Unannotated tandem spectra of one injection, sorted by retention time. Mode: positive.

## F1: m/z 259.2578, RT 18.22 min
#m/z,Abundance
173.9850,1.00
185.0992,0.04
212.9871,0.05
216.9296,0.08
221.1153,0.04
228.9594,0.08
231.8646,0.04
235.8323,0.26
236.8105,0.04
237.1985,0.06
239.0663,0.09
239.8519,0.05
240.2241,0.17
241.1778,0.05
241.8234,0.20
243.9275,0.07
251.2104,0.04
255.8026,0.04

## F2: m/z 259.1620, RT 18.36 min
#m/z,Abundance
127.9940,0.09
158.0828,0.19
173.0898,0.18
173.9559,1.00
180.0221,0.07
187.1013,0.18
192.8981,0.06
200.2125,0.08
213.0204,0.24
215.1796,0.10
217.0282,0.06
230.8042,0.13
235.8057,0.90
236.9174,0.14
237.8250,0.20
239.1178,0.12
240.0827,0.18
241.8397,0.31

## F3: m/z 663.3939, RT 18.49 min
#m/z,Abundance
217.9570,0.05
336.1616,0.17
449.2367,0.14
489.5449,0.05
495.2428,0.30
496.2982,0.34
543.3845,0.54
544.3383,0.19
549.3300,0.27
550.2067,0.08
551.3306,1.00
552.3188,0.43
607.3311,0.99
608.3160,0.44
615.5569,0.08
617.5528,0.07
618.6083,0.08
647.3747,0.11

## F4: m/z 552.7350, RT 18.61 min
#m/z,Abundance
359.8961,0.09
361.8997,1.00
362.9171,0.11
473.3566,0.08
490.4484,0.09
491.1172,0.16
491.5924,0.17
492.0858,0.15
492.6852,0.13
493.3082,0.08
493.5894,0.08
494.1217,0.08
494.6573,0.11
495.1733,0.09
516.8969,0.07
522.8691,0.09
523.5096,0.15
524.0256,0.13

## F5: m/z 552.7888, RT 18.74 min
#m/z,Abundance
361.8482,1.00
362.8437,0.18
474.1010,0.09
490.4659,0.15
491.0387,0.21
491.3333,0.10
491.8055,0.17
492.4170,0.17
493.0419,0.13
493.7158,0.11
494.2974,0.10
494.5688,0.10
494.9609,0.11
497.0359,0.12
523.0378,0.17
523.2787,0.09
523.6714,0.18
534.5917,0.10

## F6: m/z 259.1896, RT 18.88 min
#m/z,Abundance
102.0843,0.10
108.0218,0.10
173.9620,0.87
207.2090,0.11
215.8535,0.09
216.9350,0.34
221.1836,0.14
222.0452,0.14
230.2470,0.10
231.1005,0.12
235.8194,1.00
238.0534,0.15
240.0656,0.38
241.2090,0.13
241.7939,0.38
243.9981,0.17
246.8968,0.15
247.1012,0.10

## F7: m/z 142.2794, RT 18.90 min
#m/z,Abundance
114.9275,1.00
130.9274,0.84

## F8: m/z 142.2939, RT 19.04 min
#m/z,Abundance
113.9280,0.29
114.8438,0.01
116.9856,0.16
123.0187,1.00
129.0078,0.97

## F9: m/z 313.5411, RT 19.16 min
#m/z,Abundance
102.0843,0.40
123.1370,0.47
130.9083,0.38
167.0523,0.20
186.1158,0.51
207.1781,0.22
220.2095,0.35
239.0441,0.58
255.1782,0.58
257.0491,0.32
257.3040,0.34
267.3033,0.55
277.2439,0.18
279.3026,0.18
295.1458,0.49
295.3264,0.23
296.3269,1.00
296.7140,0.39

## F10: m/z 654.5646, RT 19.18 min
#m/z,Abundance
196.1467,1.00
197.1467,0.13
210.1469,0.86
211.0238,0.13
214.1654,0.51
228.0570,0.43
229.1196,0.17
314.0476,0.24
427.4364,0.27
432.0531,0.15
441.2116,0.67
527.2873,0.23
528.3492,0.22
542.3837,0.42
561.9595,0.13
576.4282,0.14
585.6781,0.31
626.3164,0.19

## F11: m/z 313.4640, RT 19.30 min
#m/z,Abundance
107.1156,0.42
109.0188,0.62
119.1161,0.29
125.1225,1.00
128.0533,0.32
133.0528,0.31
145.1344,0.59
165.1780,0.27
222.1777,0.24
231.1151,0.36
238.1781,0.24
239.1532,0.33
253.1786,0.84
257.0841,0.30
290.1393,0.34
295.1782,0.40
296.3231,0.97
297.8405,0.28

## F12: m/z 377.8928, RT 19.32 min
#m/z,Abundance
145.1000,0.24
155.1181,0.46
157.0790,0.75
159.1325,1.00
171.1055,0.67
185.0648,0.22
195.1528,0.27
211.1231,0.18
237.0529,0.16
239.2021,0.19
249.0924,0.19
251.1500,0.58
252.1768,0.31
253.1792,0.60
293.1694,0.42
295.0999,0.40
336.0218,0.15
366.9905,0.17

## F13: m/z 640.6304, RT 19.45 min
#m/z,Abundance
186.1714,0.26
196.0890,1.00
197.1564,0.29
210.1780,0.14
214.1421,0.75
314.2560,0.16
427.2051,0.59
500.2663,0.14
512.3257,0.22
527.2693,0.34
528.2180,0.21
529.4630,0.11
567.6826,0.10
600.3040,0.13
612.4520,0.16
620.4948,0.10
623.7419,0.14
626.9594,0.50

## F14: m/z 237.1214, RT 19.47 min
#m/z,Abundance
108.0575,0.05
118.0704,1.00
119.0546,0.02
149.9938,0.11
157.9913,0.03
159.0578,0.02
160.8032,0.04
177.0516,0.08
177.9643,0.06
191.0267,0.02
195.0045,0.18
199.0531,0.03
203.0420,0.05
209.0536,0.02
217.0979,0.08
217.9966,0.03
218.9756,0.06
231.7407,0.02

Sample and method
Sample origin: Fungi
MS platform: amaZon X
Preparation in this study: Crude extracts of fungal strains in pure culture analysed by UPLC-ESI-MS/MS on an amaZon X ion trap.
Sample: material: crude extract of pure fungal culture; setting: root endosphere isolate; method: UPLC-ESI-MS/MS, amaZon X
Data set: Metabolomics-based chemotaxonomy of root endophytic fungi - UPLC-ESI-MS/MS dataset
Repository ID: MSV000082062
